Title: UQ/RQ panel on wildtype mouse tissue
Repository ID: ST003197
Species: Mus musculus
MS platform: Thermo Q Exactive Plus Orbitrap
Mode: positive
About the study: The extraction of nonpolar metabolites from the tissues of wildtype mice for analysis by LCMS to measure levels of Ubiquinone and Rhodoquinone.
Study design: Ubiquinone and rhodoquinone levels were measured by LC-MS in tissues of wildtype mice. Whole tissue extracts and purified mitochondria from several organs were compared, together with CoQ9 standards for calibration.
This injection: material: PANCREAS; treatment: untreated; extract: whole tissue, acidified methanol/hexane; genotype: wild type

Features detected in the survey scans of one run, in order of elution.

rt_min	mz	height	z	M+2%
11.03	773.442	1.8e4	-	-
11.03	870.485	1.7e4	-	-
11.03	914.528	1.6e4	-	-
11.03	830.573	2.9e4	-	-
11.04	893.459	2.6e4	-	-
11.04	724.259	2.1e4	-	-
11.04	852.483	1.7e4	-	-
11.04	847.482	1.5e4	-	-
11.04	877.560	2.0e4	-	-
11.04	897.488	1.5e4	-	-
11.05	856.479	1.8e4	-	-
11.05	802.482	1.7e4	-	-
11.05	908.527	1.7e4	-	-
11.05	900.537	1.6e4	-	-
11.05	850.461	3.0e4	-	-
11.05	893.477	2.2e4	-	-
11.06	863.522	2.6e4	1	-
11.06	913.526	2.3e4	-	-
11.06	799.460	1.6e4	-	-
11.06	884.511	3.5e4	-	-
11.06	779.566	3.1e4	-	-
11.06	795.559	2.1e4	-	-
11.07	707.538	2.7e4	-	-
11.07	848.470	2.5e4	-	-
11.07	815.680	2.1e4	-	-
11.07	875.470	2.7e4	-	-
11.07	866.491	2.4e4	-	-
11.07	822.457	1.8e4	-	-
11.07	823.459	1.7e4	-	-
11.07	872.491	1.6e4	-	-
11.07	892.483	1.8e4	-	-
11.08	863.541	2.7e4	-	-
11.08	828.549	2.7e4	-	-
11.08	815.553	1.9e4	-	-
11.08	822.595	1.7e4	-	-
11.08	731.591	2.1e4	-	-
11.08	827.488	1.6e4	-	-
11.09	814.549	4.5e4	-	-
11.09	724.796	2.2e4	-	-
11.09	851.481	1.8e4	-	-
